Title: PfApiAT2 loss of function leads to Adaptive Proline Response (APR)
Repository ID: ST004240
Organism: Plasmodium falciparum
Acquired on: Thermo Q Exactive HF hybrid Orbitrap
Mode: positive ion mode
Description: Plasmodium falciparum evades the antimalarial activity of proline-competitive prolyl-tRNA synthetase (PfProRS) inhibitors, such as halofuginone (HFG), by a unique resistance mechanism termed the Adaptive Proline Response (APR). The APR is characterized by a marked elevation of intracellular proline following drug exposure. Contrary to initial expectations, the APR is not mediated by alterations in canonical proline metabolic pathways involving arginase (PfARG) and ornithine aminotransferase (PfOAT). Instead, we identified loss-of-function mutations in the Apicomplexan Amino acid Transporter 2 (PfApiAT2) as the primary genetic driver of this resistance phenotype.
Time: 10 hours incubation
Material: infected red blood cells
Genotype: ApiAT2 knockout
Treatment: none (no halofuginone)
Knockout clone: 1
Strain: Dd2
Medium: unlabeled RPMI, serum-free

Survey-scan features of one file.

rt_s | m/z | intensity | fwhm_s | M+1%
425 | 678.468 | 2.0e6 | 4 | 39
425 | 184.073 | 1.7e6 | 5 | 6
425 | 799.667 | 1.5e6 | 4 | -
425 | 694.464 | 5.6e5 | 3 | 35
425 | 700.451 | 4.8e5 | 4 | 43
425 | 90.296 | 4.0e5 | 2 | -
425 | 116.082 | 3.3e5 | 6 | -
425 | 608.385 | 3.2e5 | 4 | -
425 | 147.076 | 1.8e6 | 3 | -
426 | 72.081 | 2.8e5 | 2 | -
427 | 176.066 | 2.2e6 | 4 | -
427 | 797.651 | 4.1e5 | 4 | 53
427 | 147.076 | 1.6e6 | 4 | -
427 | 676.453 | 7.0e5 | 5 | 43
427 | 527.249 | 3.0e5 | 9 | -
428 | 165.113 | 1.6e6 | 3 | -
428 | 783.635 | 8.9e5 | 4 | 53
428 | 72.081 | 3.3e5 | 2 | -
428 | 163.133 | 1.3e6 | 2 | -
428 | 192.159 | 1.2e6 | 5 | 9
428 | 104.107 | 5.7e5 | 2 | -
429 | 759.634 | 5.7e5 | 5 | 46
429 | 267.133 | 3.3e5 | 4 | 13
429 | 75.100 | 9.7e5 | 1 | -
430 | 203.223 | 2.4e6 | 9 | 12
430 | 757.619 | 1.5e6 | 4 | 48
430 | 133.032 | 6.3e5 | 2 | -
430 | 664.454 | 4.0e5 | 5 | 37
430 | 150.058 | 2.5e6 | 2 | -
430 | 186.218 | 5.1e5 | 6 | -
430 | 72.081 | 4.1e5 | 2 | -
430 | 186.213 | 2.7e5 | 5 | -
431 | 80.948 | 2.9e5 | 4 | -
431 | 86.096 | 2.4e6 | 1 | -
431 | 75.100 | 1.7e6 | 1 | 2
431 | 163.133 | 1.4e6 | 6 | -
431 | 124.087 | 7.6e5 | 6 | -
431 | 104.053 | 4.2e5 | 4 | -
431 | 247.166 | 3.4e5 | 9 | 15
432 | 651.441 | 1.3e6 | 5 | 24
432 | 133.032 | 1.0e6 | 3 | -
432 | 141.958 | 3.4e5 | 6 | -
432 | 194.022 | 3.0e5 | 4 | -
432 | 666.433 | 9.0e5 | 4 | 35
432 | 75.100 | 1.8e6 | 1 | -
432 | 147.076 | 1.6e6 | 5 | -
432 | 122.081 | 4.1e5 | 16 | -
432 | 160.022 | 2.6e5 | 36 | -
433 | 118.123 | 3.9e5 | 11 | -
433 | 72.081 | 3.2e5 | 5 | -
433 | 292.132 | 2.7e5 | 4 | -
433 | 672.420 | 7.6e5 | 5 | 35
433 | 186.215 | 2.9e5 | 8 | -
434 | 753.585 | 8.5e5 | 3 | 44
434 | 728.574 | 4.8e5 | 4 | -
434 | 186.218 | 4.1e5 | 2 | -
435 | 706.588 | 1.7e6 | 7 | 26
435 | 133.105 | 1.3e6 | 4 | 7
435 | 176.066 | 1.3e6 | 4 | -
435 | 751.570 | 1.1e6 | 3 | 45
435 | 83.060 | 4.0e5 | 1 | -
435 | 278.116 | 3.9e5 | 3 | 15
436 | 78.172 | 4.6e5 | 1 | -
436 | 739.570 | 4.2e5 | 3 | 41
436 | 260.123 | 3.6e5 | 4 | -
436 | 717.588 | 1.7e6 | 4 | 48
436 | 80.616 | 3.3e5 | 1 | -
437 | 78.172 | 1.5e6 | 2 | -
437 | 715.573 | 3.8e5 | 6 | -
437 | 163.132 | 1.3e6 | 2 | -
437 | 158.964 | 4.4e5 | 1 | -
437 | 636.422 | 4.1e5 | 5 | 40
437 | 741.528 | 3.6e5 | 3 | 49
437 | 78.396 | 2.7e5 | 1 | -
438 | 80.616 | 6.9e5 | 2 | -
438 | 72.081 | 2.7e5 | 5 | -
438 | 80.948 | 5.1e5 | 1 | -
438 | 186.218 | 2.7e5 | 3 | -
438 | 343.285 | 1.0e6 | 5 | 40
438 | 165.113 | 2.4e6 | 4 | -
438 | 163.132 | 1.2e6 | 4 | -
438 | 783.513 | 5.2e5 | 2 | 61
438 | 214.081 | 3.8e5 | 15 | -
438 | 217.154 | 3.6e5 | 3 | -
439 | 184.073 | 3.1e6 | 4 | -
439 | 146.165 | 2.7e6 | 1 | -
439 | 78.285 | 1.5e6 | 4 | -
439 | 78.284 | 6.7e5 | 2 | -
439 | 677.557 | 4.1e5 | 4 | 39
439 | 82.945 | 3.5e5 | 2 | -
439 | 80.728 | 3.4e5 | 4 | -
439 | 78.397 | 2.8e5 | 2 | -
439 | 726.056 | 9.7e5 | 3 | 17
439 | 80.616 | 8.6e5 | 2 | -
439 | 77.950 | 3.5e5 | 3 | -
439 | 685.563 | 2.6e5 | 3 | 33
439 | 794.043 | 2.6e5 | 2 | -
439 | 80.615 | 3.5e5 | 2 | -
440 | 216.922 | 1.3e6 | 3 | -
440 | 218.919 | 4.5e5 | 3 | -
440 | 442.260 | 2.7e5 | 3 | -
440 | 130.159 | 1.5e6 | 3 | -
440 | 420.884 | 2.9e5 | 3 | -
440 | 124.087 | 3.6e5 | 2 | -
440 | 104.107 | 1.7e6 | 4 | 7
440 | 86.096 | 5.2e5 | 1 | -
441 | 90.973 | 2.8e5 | 2 | -
441 | 675.541 | 1.9e6 | 3 | 42
441 | 779.526 | 1.3e6 | 2 | 40
441 | 791.526 | 1.1e6 | 4 | 61
441 | 123.092 | 8.9e5 | 3 | 11
441 | 188.070 | 6.4e5 | 3 | 16
441 | 699.530 | 3.5e5 | 3 | -
441 | 718.546 | 3.2e5 | 2 | 103
441 | 712.040 | 3.0e5 | 2 | -
442 | 232.115 | 4.9e5 | 4 | -
443 | 74.096 | 1.7e6 | 2 | -
443 | 568.892 | 5.7e5 | 7 | -
443 | 337.112 | 4.3e5 | 3 | -
443 | 703.363 | 3.9e5 | 6 | -
443 | 736.856 | 1.9e6 | 6 | -
443 | 765.510 | 1.3e6 | 3 | 38
443 | 500.905 | 6.6e5 | 7 | -
443 | 771.350 | 5.8e5 | 6 | -
443 | 277.098 | 5.2e5 | 8 | -
444 | 78.095 | 3.5e5 | 7 | -
444 | 70.540 | 4.5e5 | 7 | -
444 | 85.649 | 2.9e5 | 6 | -
444 | 93.203 | 2.7e5 | 6 | -
444 | 567.891 | 1.5e6 | 7 | -
444 | 295.941 | 5.8e5 | 8 | -
444 | 499.904 | 1.7e6 | 7 | -
444 | 737.857 | 3.1e5 | 4 | -
445 | 636.879 | 4.9e5 | 6 | -
445 | 92.981 | 4.5e5 | 7 | -
445 | 304.058 | 3.5e5 | 6 | -
445 | 226.942 | 1.8e6 | 7 | -
445 | 185.115 | 1.7e6 | 10 | -
445 | 132.003 | 6.0e5 | 9 | -
445 | 226.966 | 5.3e5 | 7 | -
445 | 668.869 | 8.9e5 | 5 | -
445 | 737.357 | 4.4e5 | 6 | -
446 | 203.223 | 8.3e5 | 6 | 12
446 | 74.096 | 1.4e6 | 1 | -
447 | 362.916 | 3.8e5 | 2 | -
447 | 158.958 | 5.3e5 | 3 | -
449 | 72.081 | 5.3e5 | 2 | -
450 | 259.128 | 3.9e5 | 3 | -
450 | 186.218 | 4.4e5 | 3 | -
450 | 202.180 | 2.8e5 | 4 | -
451 | 305.108 | 4.5e5 | 3 | -
451 | 214.081 | 3.0e5 | 16 | -
451 | 83.060 | 7.7e5 | 4 | -
451 | 327.090 | 3.1e5 | 3 | -
451 | 261.144 | 1.6e6 | 3 | 12
451 | 126.137 | 1.5e6 | 1 | -
451 | 283.126 | 8.4e5 | 3 | 10
451 | 145.108 | 2.9e5 | 3 | -
452 | 216.922 | 5.8e5 | 8 | -
452 | 332.121 | 4.2e5 | 3 | 21
452 | 354.103 | 2.6e5 | 3 | 26
452 | 310.139 | 6.2e5 | 3 | 16
453 | 233.113 | 1.3e6 | 3 | 10
453 | 144.982 | 1.0e6 | 5 | -
453 | 255.095 | 5.6e5 | 3 | 10
453 | 277.076 | 3.9e5 | 3 | -
453 | 313.074 | 4.0e5 | 4 | 14
453 | 186.230 | 2.6e5 | 4 | -
453 | 298.024 | 2.5e6 | 4 | 8
453 | 142.948 | 1.6e6 | 2 | -
453 | 230.037 | 4.0e5 | 3 | -
453 | 381.061 | 2.8e5 | 3 | -
453 | 369.098 | 2.6e5 | 2 | -
453 | 269.110 | 1.5e6 | 4 | 13
453 | 238.087 | 3.1e5 | 4 | -
454 | 291.092 | 7.2e5 | 4 | -
454 | 229.154 | 2.2e6 | 3 | 11
454 | 306.075 | 1.9e6 | 4 | 6
454 | 377.148 | 3.9e5 | 2 | -
454 | 73.084 | 2.9e5 | 4 | -
454 | 760.583 | 2.5e5 | 10 | 57
454 | 132.102 | 5.5e5 | 13 | -
454 | 638.438 | 3.5e5 | 3 | 35
454 | 186.229 | 2.9e5 | 8 | -
454 | 195.003 | 2.6e5 | 5 | -
455 | 125.130 | 3.0e5 | 3 | -
455 | 660.420 | 2.5e5 | 3 | 41
455 | 104.107 | 9.4e5 | 7 | -
455 | 508.376 | 4.2e5 | 4 | 28
456 | 349.054 | 1.0e6 | 6 | -
456 | 371.035 | 8.7e5 | 5 | 13
456 | 254.899 | 5.4e5 | 6 | -
456 | 322.886 | 4.1e5 | 6 | -
456 | 186.213 | 3.3e5 | 8 | -
456 | 137.046 | 9.7e5 | 5 | 6
456 | 300.904 | 4.0e5 | 5 | -
456 | 147.076 | 3.9e5 | 8 | -
456 | 393.018 | 3.6e5 | 5 | -
456 | 166.117 | 3.4e5 | 11 | -
456 | 172.094 | 2.6e5 | 10 | -
457 | 232.917 | 1.2e6 | 5 | -
457 | 146.980 | 6.1e5 | 9 | -
457 | 199.144 | 6.0e5 | 4 | 12
457 | 284.331 | 1.5e6 | 34 | -
457 | 124.938 | 5.8e5 | 5 | -
457 | 102.091 | 3.9e5 | 9 | -
457 | 382.865 | 3.3e5 | 3 | -
458 | 72.081 | 1.2e6 | 1 | -
458 | 124.087 | 6.2e5 | 10 | -
458 | 189.123 | 2.3e6 | 3 | 8
458 | 118.123 | 7.4e5 | 1 | -
458 | 118.065 | 7.0e5 | 13 | -
458 | 284.888 | 6.1e5 | 4 | -
458 | 186.213 | 3.2e5 | 5 | -
458 | 202.216 | 1.4e6 | 13 | 11
458 | 262.906 | 1.2e6 | 3 | -
458 | 83.060 | 7.9e5 | 7 | -
458 | 211.105 | 4.3e5 | 3 | -
458 | 230.140 | 3.1e5 | 12 | -
458 | 110.097 | 7.1e5 | 3 | 8
458 | 90.091 | 3.0e5 | 12 | -
459 | 144.982 | 1.7e6 | 8 | 4
459 | 72.081 | 6.8e5 | 1 | -
459 | 122.925 | 5.7e5 | 1 | -
459 | 87.044 | 3.0e6 | 2 | -
459 | 186.230 | 3.7e5 | 6 | -
459 | 214.100 | 3.4e5 | 12 | -
459 | 180.904 | 2.6e6 | 3 | -
459 | 278.880 | 4.8e5 | 2 | -
459 | 148.034 | 4.7e5 | 2 | -
459 | 248.891 | 4.6e5 | 3 | -
459 | 300.862 | 2.9e5 | 2 | -
460 | 158.922 | 1.9e6 | 2 | -
460 | 552.262 | 6.8e5 | 3 | -
460 | 532.316 | 6.6e5 | 2 | 29
460 | 494.360 | 4.6e5 | 4 | -
460 | 186.213 | 3.1e5 | 5 | -
460 | 544.338 | 2.8e5 | 3 | 31
460 | 186.214 | 2.7e5 | 6 | -
460 | 242.925 | 9.4e5 | 2 | -
460 | 164.008 | 5.6e5 | 2 | -
460 | 514.305 | 3.5e5 | 3 | 36
460 | 554.258 | 2.7e5 | 3 | 39
460 | 174.938 | 2.7e5 | 3 | -
460 | 294.854 | 3.0e5 | 2 | -
461 | 560.310 | 1.1e6 | 3 | 30
461 | 522.355 | 7.9e5 | 4 | 25
461 | 264.865 | 5.4e5 | 2 | -
461 | 106.951 | 4.9e5 | 4 | -
461 | 102.128 | 1.4e6 | 2 | -
461 | 130.050 | 6.8e5 | 2 | -
461 | 198.876 | 5.9e5 | 3 | -
461 | 258.899 | 1.6e6 | 3 | 3
461 | 179.982 | 1.3e6 | 2 | 5
461 | 280.839 | 7.5e5 | 3 | -
461 | 348.826 | 2.9e5 | 2 | -
461 | 426.821 | 4.2e5 | 2 | -
461 | 342.860 | 2.6e5 | 3 | -
462 | 176.894 | 7.1e5 | 9 | -
462 | 112.896 | 3.6e5 | 11 | -
462 | 72.081 | 3.3e5 | 6 | -
462 | 214.850 | 2.0e6 | 7 | -
462 | 518.300 | 1.3e6 | 4 | 26
462 | 364.800 | 7.5e5 | 2 | -
462 | 480.344 | 5.8e5 | 4 | 28
462 | 510.783 | 4.7e5 | 3 | -
462 | 448.761 | 3.6e5 | 3 | -
462 | 190.912 | 2.6e6 | 9 | -
462 | 104.107 | 1.6e6 | 2 | -
462 | 130.050 | 9.3e5 | 1 | -
462 | 358.834 | 1.2e6 | 7 | -
462 | 296.812 | 1.2e6 | 6 | -
462 | 192.910 | 4.0e5 | 9 | -
462 | 548.697 | 3.7e5 | 4 | -
463 | 526.757 | 1.5e6 | 5 | -
463 | 123.928 | 7.9e5 | 2 | -
463 | 444.793 | 5.8e5 | 5 | -
463 | 464.735 | 4.5e5 | 5 | -
463 | 380.774 | 1.1e6 | 5 | -
463 | 382.772 | 4.2e5 | 5 | -
463 | 298.811 | 3.4e5 | 6 | -
463 | 252.045 | 2.7e6 | 6 | 12
463 | 528.755 | 7.3e5 | 5 | -
463 | 610.717 | 5.9e5 | 5 | -
463 | 694.678 | 4.0e5 | 5 | 16
463 | 462.765 | 3.9e5 | 4 | -
463 | 360.832 | 3.9e5 | 6 | -
463 | 796.612 | 3.5e5 | 3 | 15
463 | 374.808 | 2.1e6 | 4 | 7
463 | 442.795 | 1.5e6 | 6 | 7
463 | 294.843 | 1.0e6 | 4 | -
463 | 626.691 | 1.0e6 | 3 | 10
463 | 710.653 | 7.3e5 | 3 | 10
463 | 546.727 | 6.3e5 | 3 | -
463 | 210.882 | 5.8e5 | 4 | -
463 | 794.614 | 4.7e5 | 3 | -
463 | 612.715 | 3.2e5 | 5 | -
463 | 778.640 | 2.8e5 | 5 | -
463 | 418.730 | 2.6e5 | 4 | -
463 | 681.733 | 2.6e5 | 4 | -
463 | 632.657 | 2.5e5 | 5 | -
464 | 130.159 | 1.4e6 | 2 | -
464 | 513.812 | 8.0e5 | 3 | 13
464 | 372.116 | 4.3e5 | 5 | -
464 | 347.887 | 1.2e6 | 3 | 6
464 | 429.850 | 9.2e5 | 3 | 9
464 | 597.773 | 7.6e5 | 3 | 17
464 | 334.160 | 3.4e5 | 5 | -
465 | 329.915 | 1.1e6 | 4 | 7
465 | 581.799 | 3.6e5 | 3 | -
465 | 410.072 | 2.6e5 | 3 | -
465 | 562.326 | 9.3e5 | 4 | 30
465 | 84.044 | 7.4e5 | 4 | -
465 | 515.810 | 3.7e5 | 3 | -
465 | 413.876 | 3.6e5 | 4 | -
465 | 397.860 | 2.8e5 | 3 | -
465 | 245.954 | 1.2e6 | 4 | -
465 | 497.838 | 3.5e5 | 3 | -
465 | 346.892 | 3.0e5 | 3 | -
465 | 279.938 | 2.8e5 | 4 | -
465 | 207.998 | 9.5e5 | 4 | -
465 | 524.371 | 4.2e5 | 4 | 31
466 | 102.055 | 8.3e5 | 5 | -
466 | 363.899 | 2.6e5 | 4 | -
466 | 538.246 | 3.3e5 | 4 | 32
466 | 476.250 | 5.3e5 | 3 | 27
467 | 195.977 | 2.4e6 | 4 | 4
467 | 120.066 | 1.4e6 | 3 | 7
467 | 74.060 | 4.2e5 | 5 | -
468 | 505.288 | 2.9e5 | 4 | -
468 | 106.050 | 1.0e6 | 1 | -
468 | 253.094 | 5.9e5 | 3 | 16
468 | 180.003 | 4.6e5 | 5 | -
468 | 291.050 | 3.1e5 | 3 | -
468 | 72.081 | 2.7e5 | 2 | -
468 | 186.213 | 2.7e5 | 7 | -
468 | 466.329 | 7.5e5 | 4 | 28
469 | 181.961 | 2.5e6 | 4 | 4
469 | 504.285 | 1.0e6 | 4 | -
469 | 123.055 | 9.2e5 | 1 | -
469 | 106.050 | 1.6e6 | 3 | -
469 | 102.128 | 1.2e6 | 1 | -
469 | 165.987 | 8.3e5 | 4 | -
470 | 301.094 | 8.1e5 | 4 | -
470 | 158.922 | 6.1e5 | 12 | -
470 | 186.214 | 3.3e5 | 4 | -
471 | 72.081 | 4.3e5 | 2 | -
471 | 150.112 | 1.5e6 | 4 | 7
471 | 235.092 | 6.4e5 | 4 | -
471 | 188.068 | 5.6e5 | 4 | -
471 | 214.100 | 2.8e5 | 17 | -
472 | 164.128 | 3.1e6 | 4 | 8
472 | 335.313 | 1.6e6 | 34 | -
472 | 144.982 | 1.4e6 | 9 | 4
472 | 104.107 | 1.2e6 | 6 | -
472 | 510.391 | 9.8e5 | 4 | 33
472 | 180.904 | 6.2e5 | 11 | -
472 | 212.842 | 5.7e5 | 5 | -
472 | 293.053 | 5.0e5 | 4 | 15
472 | 285.334 | 4.0e5 | 17 | -
472 | 186.230 | 3.7e5 | 8 | -
472 | 452.313 | 3.1e5 | 3 | 23
472 | 490.269 | 2.6e5 | 4 | 26
472 | 548.348 | 8.2e5 | 4 | 32
472 | 196.868 | 6.1e5 | 5 | -
472 | 174.886 | 3.5e5 | 5 | -
472 | 535.299 | 3.2e5 | 4 | -
472 | 496.339 | 1.1e6 | 3 | 27
472 | 251.019 | 4.9e5 | 3 | 11
472 | 242.925 | 3.1e5 | 10 | -
473 | 534.295 | 1.2e6 | 4 | -
473 | 72.081 | 7.9e5 | 2 | 5
473 | 235.045 | 3.9e5 | 3 | 7
473 | 180.894 | 2.9e5 | 7 | -
473 | 197.089 | 3.0e5 | 3 | -
473 | 246.170 | 7.5e5 | 4 | 12
474 | 118.065 | 6.7e5 | 3 | -
474 | 184.090 | 1.1e6 | 4 | 10
474 | 90.977 | 3.5e5 | 12 | -
475 | 200.085 | 9.9e5 | 4 | -
475 | 508.376 | 8.7e5 | 3 | 31
475 | 212.092 | 3.6e5 | 4 | -
475 | 222.046 | 3.5e5 | 3 | -
475 | 546.332 | 1.1e6 | 4 | 28
475 | 124.087 | 6.4e5 | 10 | -
475 | 518.300 | 5.3e5 | 4 | 26
475 | 480.344 | 4.9e5 | 4 | 31
475 | 219.097 | 3.3e5 | 6 | -
475 | 423.981 | 2.7e5 | 7 | 17
475 | 386.025 | 1.3e6 | 6 | 11
475 | 370.051 | 1.2e6 | 6 | 11
475 | 83.060 | 5.1e5 | 10 | -
475 | 408.007 | 4.7e5 | 6 | 13
475 | 186.213 | 3.5e5 | 9 | -
476 | 90.055 | 2.5e6 | 2 | -
476 | 122.925 | 2.0e6 | 1 | -
476 | 102.128 | 1.4e6 | 5 | -
476 | 201.088 | 6.0e5 | 7 | 11
476 | 149.993 | 6.0e5 | 3 | -
476 | 75.100 | 5.6e5 | 4 | -
